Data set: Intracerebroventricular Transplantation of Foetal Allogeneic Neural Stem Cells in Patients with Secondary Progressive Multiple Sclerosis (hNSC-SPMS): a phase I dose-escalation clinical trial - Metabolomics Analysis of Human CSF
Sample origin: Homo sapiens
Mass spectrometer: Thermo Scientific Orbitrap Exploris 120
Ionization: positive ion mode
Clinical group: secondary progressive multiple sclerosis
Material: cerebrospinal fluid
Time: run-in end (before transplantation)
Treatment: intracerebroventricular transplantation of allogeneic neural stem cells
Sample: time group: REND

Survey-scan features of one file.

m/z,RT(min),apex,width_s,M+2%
281.0514,3.73,1.7e5,2,-
751.1423,3.73,1.6e5,4,-
415.0368,3.73,1.0e5,5,-
503.1080,3.73,5.6e5,2,30
389.1119,3.73,5.2e5,3,-
807.1654,3.73,4.7e5,4,-
429.0889,3.73,4.4e5,3,-
299.0618,3.73,4.4e5,4,-
248.0589,3.73,3.9e5,4,-
322.0777,3.73,2.6e5,4,-
149.0449,3.73,1.6e5,2,-
373.0805,3.73,1.3e5,2,-
917.1646,3.74,5.7e5,4,-
725.1629,3.74,4.3e5,3,48
766.1653,3.74,4.0e5,3,50
765.1575,3.74,3.6e5,2,-
535.1706,3.74,3.2e5,3,-
919.1606,3.74,3.1e5,4,27
382.0446,3.74,1.9e5,3,-
224.0632,3.74,1.8e5,2,-
359.0285,3.74,1.5e5,4,-
299.0793,3.74,1.5e5,5,-
790.2462,3.74,1.2e5,4,-
791.2470,3.74,1.1e5,4,-
300.0612,3.74,1.0e5,4,-
195.4222,3.74,7.5e4,3,-
447.0997,3.74,7.3e4,3,-
373.0981,3.74,4.9e5,3,-
261.1309,3.74,1.3e5,2,-
719.2074,3.74,7.2e4,3,-
704.1928,3.74,7.5e5,2,42
849.1758,3.74,7.1e5,4,59
670.1565,3.74,3.6e5,2,-
889.2326,3.74,2.0e5,5,-
805.2451,3.74,1.6e5,4,-
891.2336,3.74,1.2e5,4,-
871.1586,3.74,1.1e5,5,-
301.0588,3.74,7.7e4,1,-
669.1569,3.75,3.4e5,2,-
174.1277,3.75,1.6e5,23,-
79.0291,3.75,1.1e5,4,-
373.1048,3.75,7.4e4,5,-
87.0918,3.75,4.8e5,1,-
128.1184,3.75,4.4e5,1,-
557.4025,3.75,2.8e5,2,-
808.1687,3.75,2.0e5,4,-
448.1173,3.75,9.6e4,5,-
82.0482,3.75,8.4e4,2,-
918.1657,3.76,4.4e5,4,-
780.1917,3.76,3.0e5,2,-
766.1642,3.76,2.8e5,2,-
217.1047,3.76,1.4e5,5,-
88.0758,3.76,1.1e5,3,-
127.0867,3.76,7.8e4,2,-
513.3766,3.77,4.4e5,2,-
293.2087,3.77,7.4e4,2,-
828.2439,3.77,7.1e4,2,-
582.2078,3.77,6.8e4,3,-
184.8888,3.77,6.4e4,1,-
704.8694,3.77,5.7e4,2,-
707.1698,3.77,5.9e5,2,32
353.2663,3.77,1.0e5,2,-
590.2671,3.77,1.0e5,2,-
954.3018,3.77,8.4e4,1,-
162.9070,3.77,7.9e4,1,-
536.1654,3.78,5.1e5,2,-
488.8726,3.78,4.9e5,1,-
352.8976,3.78,4.5e5,2,-
420.8851,3.78,4.2e5,2,-
541.1212,3.78,4.1e5,2,30
556.8601,3.78,4.1e5,1,-
872.8317,3.78,4.0e5,1,-
760.8233,3.78,3.5e5,1,-
692.8344,3.78,2.8e5,2,-
218.9197,3.78,2.8e5,1,-
624.8478,3.78,2.8e5,2,-
135.0029,3.78,2.1e5,2,-
411.0939,3.78,2.0e5,3,-
828.8107,3.78,1.6e5,1,-
383.2042,3.78,1.5e5,2,-
80.9480,3.78,1.4e5,1,-
422.8821,3.78,1.3e5,1,-
354.8947,3.78,1.1e5,2,-
745.1531,3.78,9.0e4,3,-
855.2078,3.78,8.5e4,1,-
367.2458,3.78,8.1e4,2,-
319.2245,3.78,7.6e4,2,-
953.3011,3.78,7.0e4,1,-
472.9022,3.78,7.6e5,2,-
744.8528,3.78,4.4e5,2,-
676.8643,3.78,3.8e5,2,-
940.8206,3.78,3.2e5,1,-
804.8445,3.78,2.9e5,1,-
880.8257,3.78,2.9e5,2,-
736.8578,3.78,2.6e5,1,-
469.3501,3.78,2.2e5,2,-
974.8146,3.78,2.1e5,1,-
859.8336,3.78,1.9e5,1,-
791.8461,3.78,1.7e5,1,-
948.8145,3.78,1.7e5,1,-
893.8283,3.78,1.5e5,1,-
105.0425,3.78,1.5e5,2,-
270.9778,3.78,1.3e5,2,-
284.9102,3.78,1.2e5,1,-
114.0736,3.78,1.1e5,2,-
84.0445,3.78,1.1e5,2,-
88.1122,3.79,5.2e5,1,-
629.1955,3.79,4.0e5,9,-
69.0446,3.79,3.4e5,3,-
928.2688,3.79,3.1e5,4,-
118.1228,3.79,1.8e5,1,-
890.2345,3.79,1.4e5,6,-
481.8726,3.79,1.4e5,1,-
812.8391,3.79,1.3e5,1,-
610.1848,3.79,8.2e4,1,-
440.8693,3.79,8.5e5,1,-
103.9555,3.79,7.5e5,1,-
230.1401,3.79,7.4e5,1,-
538.1449,3.79,4.6e5,3,22
649.1247,3.79,4.5e5,2,-
213.1418,3.79,3.7e5,1,-
130.1591,3.79,3.4e5,2,-
105.9537,3.79,3.2e5,2,-
630.1927,3.79,3.0e5,6,-
165.1135,3.79,2.9e5,1,-
145.9794,3.79,2.8e5,1,-
521.1187,3.79,2.5e5,3,-
242.9255,3.79,2.2e5,1,-
575.1057,3.79,2.0e5,12,-
153.1386,3.79,1.9e5,1,-
651.1223,3.79,1.7e5,2,-
317.9027,3.79,1.6e5,1,-
100.1123,3.79,1.2e5,2,-
277.9101,3.79,1.1e5,1,-
372.8818,3.79,8.5e5,1,-
115.9638,3.79,4.7e5,1,-
354.9321,3.79,3.6e5,4,-
168.9194,3.79,3.2e5,1,-
83.5359,3.79,3.0e5,2,-
95.0440,3.80,8.4e5,1,-
124.0870,3.80,6.5e5,2,-
123.0404,3.80,5.6e5,1,-
101.5090,3.80,5.1e5,4,-
209.9460,3.80,4.3e5,2,-
94.5469,3.80,3.9e5,1,-
133.0327,3.80,3.8e5,2,-
92.5036,3.80,3.3e5,4,-
355.8763,3.80,3.1e5,2,-
83.0375,3.80,2.9e5,2,-
450.8246,3.80,2.7e5,1,-
406.5677,3.80,2.2e5,1,-
132.0352,3.80,8.2e5,2,-
226.0120,3.80,6.9e5,2,-
167.9864,3.80,5.8e5,3,-
327.9185,3.80,5.6e5,1,-
100.0141,3.80,5.2e5,2,-
94.5455,3.80,4.9e5,1,-
157.9885,3.80,4.3e5,2,-
119.5280,3.80,4.3e5,3,-
161.9696,3.80,4.2e5,1,-
175.4918,3.80,3.9e5,3,-
333.0474,3.80,3.8e5,4,-
314.8499,3.80,3.8e5,2,-
145.9544,3.80,3.8e5,2,-
332.9112,3.80,3.5e5,1,-
428.5795,3.80,3.3e5,2,-
114.5585,3.80,3.3e5,2,-
69.9938,3.80,3.0e5,2,-
813.1261,3.80,2.9e5,2,-
291.8847,3.80,2.8e5,2,-
208.0154,3.80,2.7e5,2,-
296.9654,3.80,2.5e5,1,-
307.8998,3.80,2.4e5,1,-
234.6337,3.80,2.4e5,4,-
304.9166,3.80,2.2e5,2,-
261.4653,3.80,2.1e5,4,-
204.0203,3.80,2.0e5,1,-
108.5178,3.80,2.0e5,5,-
69.4950,3.80,1.9e5,3,-
591.0690,3.80,1.8e5,2,-
228.0075,3.80,1.6e5,2,-
331.9148,3.80,1.6e5,3,-
298.0819,3.80,1.5e5,2,-
170.0964,3.80,1.4e5,2,-
224.0117,3.81,7.9e5,4,-
200.0005,3.81,7.5e5,4,-
286.8920,3.81,7.4e5,2,-
158.9861,3.81,6.8e5,5,-
142.9591,3.81,6.5e5,4,-
326.9202,3.81,5.8e5,3,-
433.2979,3.81,5.8e5,2,-
117.9596,3.81,5.4e5,3,-
102.5358,3.81,5.4e5,2,-
271.9166,3.81,4.8e5,2,-
131.0348,3.81,4.8e5,1,-
129.5358,3.81,4.7e5,3,-
185.9970,3.81,4.5e5,2,-
94.5456,3.81,4.3e5,2,-
142.9911,3.81,4.0e5,2,-
143.9809,3.81,4.0e5,2,-
